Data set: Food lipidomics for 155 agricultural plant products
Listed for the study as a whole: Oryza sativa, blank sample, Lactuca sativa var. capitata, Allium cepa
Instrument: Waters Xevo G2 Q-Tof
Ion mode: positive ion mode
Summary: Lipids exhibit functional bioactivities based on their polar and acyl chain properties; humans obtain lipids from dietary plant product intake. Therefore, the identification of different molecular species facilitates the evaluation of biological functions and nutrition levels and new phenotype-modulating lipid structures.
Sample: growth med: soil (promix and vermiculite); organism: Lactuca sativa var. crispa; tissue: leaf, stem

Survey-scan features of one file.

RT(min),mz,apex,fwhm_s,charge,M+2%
5.99,1028.764,5.6e2,16,-,-
5.99,808.533,5.1e2,32,-,-
5.99,792.569,4.4e2,19,-,-
6.03,824.677,1.0e3,19,-,-
6.03,850.621,9.8e2,12,-,-
6.03,363.264,9.4e2,15,-,-
6.03,823.668,8.0e2,10,-,-
6.03,575.495,7.4e2,44,-,-
6.03,1060.786,3.8e2,21,-,-
6.06,409.382,6.5e2,28,1,-
6.06,597.464,5.2e2,23,-,-
6.09,873.212,4.6e2,10,-,-
6.13,698.668,1.5e3,8,-,-
6.13,873.726,8.3e2,8,-,-
6.13,894.560,7.9e2,8,-,-
6.13,409.389,4.3e2,20,-,-
6.16,713.493,5.7e2,33,-,-
6.16,691.494,5.3e2,23,-,-
6.16,592.538,3.6e2,13,-,-
6.16,392.291,3.5e2,36,-,-
6.20,896.671,1.5e3,14,-,-
6.20,897.687,1.4e3,9,-,-
6.20,756.563,1.0e3,26,-,-
6.20,783.562,6.1e2,24,-,-
6.20,425.383,5.6e2,12,-,-
6.20,712.470,5.5e2,14,-,-
6.20,177.164,5.2e2,15,-,-
6.20,874.745,4.1e2,10,-,-
6.20,149.027,4.0e2,10,-,-
6.23,508.479,9.9e2,17,-,-
6.23,1010.790,9.8e2,8,-,-
6.23,190.958,8.4e2,51,-,-
6.23,1053.781,5.4e2,11,-,-
6.27,425.798,9.6e2,8,-,-
6.27,896.643,8.4e2,11,-,-
6.27,716.508,7.3e2,15,1,-
6.27,786.600,6.6e2,21,-,-
6.27,149.929,6.6e2,20,-,-
6.27,579.452,4.8e2,11,-,-
6.27,806.537,4.4e2,14,-,-
6.30,638.442,7.1e2,13,-,-
6.30,715.499,6.1e2,23,-,-
6.30,165.133,4.9e2,6,-,-
6.30,824.660,3.5e2,12,-,-
6.32,279.230,8.6e2,6,-,-
6.32,778.539,7.9e2,17,-,-
6.32,896.716,7.4e2,20,-,-
6.32,672.621,6.5e2,6,-,-
6.32,1033.815,5.3e2,9,-,-
6.32,551.431,5.1e2,9,-,-
6.32,757.553,4.7e2,18,-,-
6.32,642.607,4.4e2,10,-,-
6.32,850.592,3.3e2,18,-,-
6.34,197.083,6.1e2,5,-,-
6.34,785.572,5.9e2,13,-,-
6.34,653.587,4.4e2,9,-,-
6.36,585.556,1.0e3,5,-,-
6.36,682.654,9.6e2,17,-,-
6.36,425.803,6.8e2,12,-,-
6.37,893.535,1.1e3,9,-,-
6.37,1172.870,8.2e2,4,1,-
6.37,1460.979,6.1e2,13,-,-
6.37,766.624,4.6e2,18,-,-
6.37,673.472,3.6e2,4,-,-
6.39,569.425,7.1e2,5,-,-
6.39,784.544,7.0e2,22,-,-
6.39,170.129,5.4e2,15,-,-
6.39,907.507,4.4e2,8,-,-
6.39,844.573,3.4e2,9,-,-
6.39,171.149,3.1e2,19,-,-
6.41,847.720,1.2e3,14,-,-
6.41,842.649,1.1e3,6,-,-
6.41,844.621,8.9e2,7,-,-
6.41,170.133,7.8e2,10,-,-
6.43,780.544,1.2e3,6,-,-
6.43,491.475,7.7e2,8,-,-
6.43,409.371,4.2e2,8,-,-
6.45,690.510,1.2e3,6,-,-
6.45,581.439,9.1e2,10,-,-
6.45,581.471,8.1e2,18,-,-
6.45,781.558,5.8e2,7,-,-
6.45,757.541,5.4e2,10,-,-
6.45,691.505,5.3e2,10,-,-
6.48,764.603,6.8e2,8,-,-
6.48,688.485,5.6e2,11,-,-
6.48,695.459,4.9e2,18,1,-
6.48,715.532,4.5e2,9,-,-
6.48,461.376,4.4e2,18,-,-
6.48,808.531,3.7e2,11,-,-
6.49,756.552,1.0e3,8,-,-
6.49,850.611,6.7e2,7,-,-
6.49,413.796,6.6e2,6,-,-
6.49,715.519,6.6e2,11,-,-
6.49,892.535,3.9e2,5,-,-
6.50,750.633,1.4e3,10,1,-
6.50,784.560,1.2e3,5,-,-
6.50,1052.838,1.2e3,7,-,-
6.50,149.933,8.2e2,15,-,-
6.50,190.962,5.6e2,5,-,-
6.50,886.732,4.9e2,8,-,-
6.50,597.466,4.9e2,4,-,-
6.50,821.668,4.7e2,5,-,-
6.50,697.469,4.0e2,10,-,-
6.52,821.650,8.9e2,8,1,63
6.52,885.710,8.3e2,7,-,-
6.52,785.606,7.7e2,7,-,-
6.52,823.671,5.7e2,6,-,-
6.52,905.747,4.2e2,4,-,-
6.52,701.564,3.2e2,12,-,-
6.53,896.707,6.8e2,7,-,-
6.53,821.633,6.1e2,5,-,-
6.53,843.672,3.9e2,9,-,-
6.53,848.706,3.6e2,14,-,-
6.53,845.700,3.3e2,10,-,-
6.54,763.596,1.0e3,5,-,-
6.54,893.561,8.6e2,7,-,-
6.54,475.428,8.2e2,7,-,-
6.54,740.674,6.9e2,5,-,-
6.54,785.657,6.6e2,3,-,-
6.54,1056.762,5.1e2,5,-,-
6.54,918.583,3.8e2,5,-,-
6.55,695.635,1.0e3,4,-,-
6.55,524.542,8.4e2,5,-,-
6.55,1025.811,7.3e2,4,-,-
6.55,650.619,5.4e2,4,-,-
6.55,409.381,4.8e2,6,-,-
6.55,787.617,3.1e2,5,-,-
6.56,780.551,1.1e3,8,-,-
6.56,547.506,1.1e3,6,-,-
6.56,873.516,1.0e3,5,-,-
6.56,149.026,5.1e2,14,-,-
6.56,689.494,3.5e2,4,-,-
6.56,909.535,3.2e2,5,-,-
6.56,565.551,3.2e2,5,-,-
6.57,507.505,1.0e3,6,-,-
6.57,759.559,8.0e2,8,-,-
6.57,575.541,7.4e2,3,-,-
6.57,1460.963,5.7e2,5,-,-
6.57,580.569,5.2e2,6,-,-
6.58,544.536,7.8e2,3,-,-
6.58,868.683,5.5e2,10,-,-
6.58,736.681,3.4e2,5,-,-
6.59,1076.836,1.0e3,8,-,-
6.59,784.549,1.0e3,11,-,-
6.59,536.431,9.4e2,9,-,-
6.59,1037.772,5.8e2,3,-,-
6.59,190.957,3.4e2,4,-,-
6.60,567.446,7.8e2,10,-,-
6.60,862.722,7.6e2,2,-,-
6.60,569.436,4.6e2,3,-,-
6.61,782.567,1.3e3,11,1,-
6.61,893.542,1.3e3,12,-,-
6.61,784.654,1.2e3,13,-,-
6.61,170.130,7.9e2,4,-,-
6.61,576.548,5.5e2,3,-,-
6.61,1445.966,4.2e2,6,-,-
6.61,842.667,3.4e2,4,-,-
6.62,1076.818,1.3e3,5,-,-
6.62,865.687,8.8e2,5,-,-
6.62,664.657,8.2e2,7,1,-
6.62,824.686,6.5e2,6,1,-
6.62,844.594,5.2e2,12,1,-
6.62,429.327,3.7e2,6,-,-
6.63,397.382,1.5e3,5,-,-
6.63,607.593,1.0e3,3,-,-
6.63,863.754,3.7e2,6,-,-
6.64,553.539,1.1e3,6,-,-
6.64,756.546,1.0e3,7,1,-
6.64,281.247,9.7e2,7,-,-
6.64,1461.951,6.4e2,3,-,-
6.64,650.645,6.3e2,5,1,-
6.64,545.551,5.5e2,6,-,-
6.64,798.645,5.2e2,4,-,-
6.64,846.707,4.5e2,9,-,-
6.64,786.582,4.4e2,6,-,-
6.65,1058.806,1.0e3,11,-,-
6.65,866.690,7.5e2,5,-,-
6.65,688.495,6.2e2,13,-,-
6.65,730.658,5.0e2,4,-,-
6.65,1465.942,4.9e2,5,-,-
6.65,712.489,1.3e3,4,1,-
6.65,1058.825,9.7e2,5,-,-
6.65,784.586,8.9e2,3,-,-
6.65,1445.947,5.3e2,3,1,-
6.65,885.551,4.3e2,6,-,-
6.65,910.760,4.0e2,5,-,-
6.67,895.554,7.6e2,13,-,-
6.67,149.021,5.8e2,4,-,-
6.67,912.752,4.7e2,3,1,-
6.67,708.682,4.2e2,4,-,-
6.67,781.579,4.1e2,5,-,-
6.67,850.592,4.0e2,4,-,-
6.67,698.486,3.4e2,5,-,-
6.67,731.648,3.1e2,5,-,-
6.67,887.761,1.4e3,2,-,-
6.67,627.572,1.3e3,3,1,-
6.67,1027.824,1.1e3,6,-,-
6.67,588.570,9.0e2,4,-,-
6.67,663.638,5.6e2,5,-,-
6.67,930.620,5.4e2,6,-,-
